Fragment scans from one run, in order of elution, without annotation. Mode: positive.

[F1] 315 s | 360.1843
top at m/z 163.0719.
high at m/z 164.0751.
mid at m/z 105.0350 163.0199 189.0249 221.0934 290.1348 321.0658 343.1241.

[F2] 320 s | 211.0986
top at m/z 149.0576.
high at m/z 211.0957.
mid at m/z 105.0189 105.0327 106.0242 106.0411 150.0376 150.0597 171.1035 193.0905 202.0152.

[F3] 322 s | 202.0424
top at m/z 162.0867 174.0443 176.9746 183.0954.

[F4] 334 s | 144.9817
top at m/z 121.9642 144.9810.
mid at m/z 121.9374 126.1042.

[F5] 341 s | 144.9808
top at m/z 144.9810.
high at m/z 104.9559 121.9663.
mid at m/z 103.9272 103.9448 103.9647.

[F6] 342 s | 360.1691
top at m/z 163.0767.
high at m/z 163.0398 164.0748.
mid at m/z 105.0279 184.0848 218.9760 224.9257 339.2091.

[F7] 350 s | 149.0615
top at m/z 149.0599.
mid at m/z 105.0276 127.0610.
low at m/z 105.9705.

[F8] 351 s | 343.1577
top at m/z 163.0766.
high at m/z 105.0348 164.0720.
mid at m/z 163.0408 302.1245 331.2211.

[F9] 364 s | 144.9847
top at m/z 144.9850.
high at m/z 121.9695.
mid at m/z 103.9577 122.9698 131.9671.

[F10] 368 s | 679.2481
top at m/z 365.1347.
high at m/z 337.1039 366.1369.
mid at m/z 338.1082 367.1323.

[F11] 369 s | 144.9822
top at m/z 144.9795.
high at m/z 121.9612 123.9647.
mid at m/z 103.9526 120.9774 121.9221 126.0954 131.9603.

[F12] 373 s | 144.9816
top at m/z 121.9694.
mid at m/z 84.0146 103.9423 131.9684.

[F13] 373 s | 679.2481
top at m/z 337.1066 365.1349.
high at m/z 366.1374.
mid at m/z 338.1051 365.0609 366.0854 367.1503.

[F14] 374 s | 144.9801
top at m/z 121.9679 144.9788.
high at m/z 103.9414 131.9614.
mid at m/z 121.9378 123.9338 123.9577 134.0475.

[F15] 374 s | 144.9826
top at m/z 121.9692 144.9802.
mid at m/z 103.9565 105.9515 122.9539 131.9614.

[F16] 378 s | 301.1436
top at m/z 301.1481.
high at m/z 299.2026.
mid at m/z 202.1831 208.9394 233.0470 233.9051 233.9786 297.1542.

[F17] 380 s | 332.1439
top at m/z 149.0581.
high at m/z 150.0650.
mid at m/z 148.9473 165.0220 218.0684 248.0309 285.0565 315.1313.

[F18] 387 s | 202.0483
top at m/z 202.0497.
high at m/z 134.0415.
mid at m/z 107.0302.

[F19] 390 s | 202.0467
top at m/z 107.0441 167.1078.

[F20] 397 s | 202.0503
top at m/z 202.0497.
mid at m/z 155.1461.

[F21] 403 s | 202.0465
top at m/z 80.9461 111.0689 142.8938 177.9873.

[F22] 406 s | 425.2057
top at m/z 365.1898 423.2541.
high at m/z 111.1160 117.0869 150.9984 180.9985 281.0999 281.1281 282.1329 284.9914 307.1130 331.1585 360.2079 365.0020 365.1341 366.1470 392.0732 406.2964.

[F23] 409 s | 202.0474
top at m/z 202.0439.
high at m/z 164.9200.
mid at m/z 182.0424 183.1015.

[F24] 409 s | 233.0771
top at m/z 233.0772.
low at m/z 231.2146.

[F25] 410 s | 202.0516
top at m/z 202.0496.
mid at m/z 86.0383 151.0171.
low at m/z 183.1040.

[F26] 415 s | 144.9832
top at m/z 121.9692 144.9809.
mid at m/z 103.9523 122.9787 123.9648 132.9535.

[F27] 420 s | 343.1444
top at m/z 163.0766.
high at m/z 164.0848.
mid at m/z 105.0303 106.0150 106.0410 106.9194 323.2738 327.2363.

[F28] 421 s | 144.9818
top at m/z 121.9657 144.9793.
mid at m/z 121.9329 123.9453 123.9634.

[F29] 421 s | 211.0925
top at m/z 105.0362 149.0587.

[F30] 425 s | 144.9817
top at m/z 121.9667 144.9799.
mid at m/z 102.9740 103.9458 131.9632.
low at m/z 122.0354.

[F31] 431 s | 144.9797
top at m/z 144.9789.
high at m/z 121.9644.
mid at m/z 85.0260 122.9671 123.9629.

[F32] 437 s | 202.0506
top at m/z 202.0506.
mid at m/z 132.9876 167.1162 184.1457 185.1195.

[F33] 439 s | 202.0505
top at m/z 87.7001.

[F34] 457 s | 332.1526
top at m/z 149.0591.
high at m/z 149.0318 150.0633.
mid at m/z 105.0301 118.9971 133.0878 284.8215 313.2742 315.1260 315.2084.

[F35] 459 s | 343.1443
top at m/z 163.0774.
high at m/z 105.0333.
mid at m/z 107.9694 162.9448 163.0200 163.0381 164.0338 164.0755 165.0717 219.0954 285.0751 309.2050 326.9858 341.0619 341.2332.

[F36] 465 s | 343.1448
top at m/z 163.0721.
high at m/z 105.0341 163.0494.
mid at m/z 106.0332 124.0827 162.8100 164.0799 165.0779 327.1527 338.9121.

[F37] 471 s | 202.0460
top at m/z 202.0482.
mid at m/z 188.9102.

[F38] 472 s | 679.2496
top at m/z 337.1015 365.1326.
high at m/z 366.1355.
mid at m/z 338.1065.

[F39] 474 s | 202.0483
top at m/z 202.0494.
mid at m/z 175.1184.

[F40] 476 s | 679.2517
top at m/z 337.1064 365.1345.
high at m/z 366.1396.
mid at m/z 338.1103.

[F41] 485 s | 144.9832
top at m/z 121.9648 144.9810.
mid at m/z 103.9532 131.9294 131.9523.

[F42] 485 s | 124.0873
top at m/z 124.0869.
high at m/z 123.0760.
mid at m/z 123.9553 124.0061.

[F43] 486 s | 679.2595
top at m/z 365.1369.
high at m/z 337.1053 366.1364.
mid at m/z 338.1127 367.1371.

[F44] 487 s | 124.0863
top at m/z 124.0868.
high at m/z 104.9497.

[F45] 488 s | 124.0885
top at m/z 124.0872.
mid at m/z 116.9695.

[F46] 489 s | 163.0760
top at m/z 163.0789.
high at m/z 105.0340 106.0225.
mid at m/z 140.0229.

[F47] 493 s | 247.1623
top at m/z 124.0863.
high at m/z 107.9590 124.0581 125.0695.
mid at m/z 178.8863.

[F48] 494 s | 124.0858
top at m/z 124.0853.
mid at m/z 107.0605.

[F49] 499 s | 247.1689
top at m/z 124.0876 247.1688.

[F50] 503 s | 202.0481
top at m/z 103.0767 173.9948 174.0204.
high at m/z 164.9225 174.0651.

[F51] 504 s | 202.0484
top at m/z 202.0461.
mid at m/z 200.9730 202.1740.
low at m/z 201.9972.

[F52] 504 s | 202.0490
top at m/z 95.0781.

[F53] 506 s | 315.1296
top at m/z 149.0583.
high at m/z 149.0051 149.9906 181.1491.

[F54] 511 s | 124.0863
top at m/z 124.0868.
low at m/z 107.5823.

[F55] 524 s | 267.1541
top at m/z 115.0705 125.0671 249.1388.
high at m/z 220.0649.

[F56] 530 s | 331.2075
top at m/z 331.2122.
high at m/z 149.0575.
mid at m/z 105.0224 149.0039 227.2006 256.2287 262.9220 273.0940 284.7846 286.8149 293.2212 295.1896 315.1292 316.1402 329.1541 329.1886.
low at m/z 239.1227 267.8625.

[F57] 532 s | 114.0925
top at m/z 114.0912.
high at m/z 98.0266.
mid at m/z 91.7046 110.5330.

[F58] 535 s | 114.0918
top at m/z 114.0907.
low at m/z 90.8513.

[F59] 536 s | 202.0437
top at m/z 202.0493.
high at m/z 201.1064.
mid at m/z 200.9639 201.0049 202.0060.

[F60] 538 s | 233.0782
top at m/z 233.0767.
mid at m/z 232.9201.

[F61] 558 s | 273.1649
top at m/z 195.0889.

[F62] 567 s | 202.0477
top at m/z 202.0469.
mid at m/z 150.9591 174.1741.

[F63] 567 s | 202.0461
top at m/z 202.0484.
high at m/z 161.9224.
mid at m/z 93.0689.

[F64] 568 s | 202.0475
top at m/z 202.0470.
high at m/z 201.0745 201.1140 202.0034.

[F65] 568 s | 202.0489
top at m/z 202.0487.
mid at m/z 179.9721.

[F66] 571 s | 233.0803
top at m/z 233.0829.
mid at m/z 190.9058.

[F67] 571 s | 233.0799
top at m/z 233.0819.
mid at m/z 233.0166.
low at m/z 233.1366.

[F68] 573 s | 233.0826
top at m/z 233.0816.
mid at m/z 172.0423 184.8880.

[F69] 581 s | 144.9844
top at m/z 144.9862.
high at m/z 121.9674.
mid at m/z 103.9474 103.9596 123.9672 131.9596.
low at m/z 123.9422.

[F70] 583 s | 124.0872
top at m/z 124.0863.
mid at m/z 83.0572.

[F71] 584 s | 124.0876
top at m/z 124.0867.
high at m/z 123.9691.
mid at m/z 123.9453.

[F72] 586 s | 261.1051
top at m/z 261.1069.
mid at m/z 175.0307.
low at m/z 90.9750 216.9835.

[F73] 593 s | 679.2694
top at m/z 365.1432.
high at m/z 337.1122 366.1479.
mid at m/z 338.1127.

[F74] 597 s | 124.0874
top at m/z 124.0868.
mid at m/z 84.9440 113.9542 114.9554 115.9688 116.9715.

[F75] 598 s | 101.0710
top at m/z 101.0706.

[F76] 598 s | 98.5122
top at m/z 98.5114.
high at m/z 87.0062.

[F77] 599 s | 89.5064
top at m/z 87.0039.
high at m/z 77.9970.

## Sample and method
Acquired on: maXis
Run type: blank
Method: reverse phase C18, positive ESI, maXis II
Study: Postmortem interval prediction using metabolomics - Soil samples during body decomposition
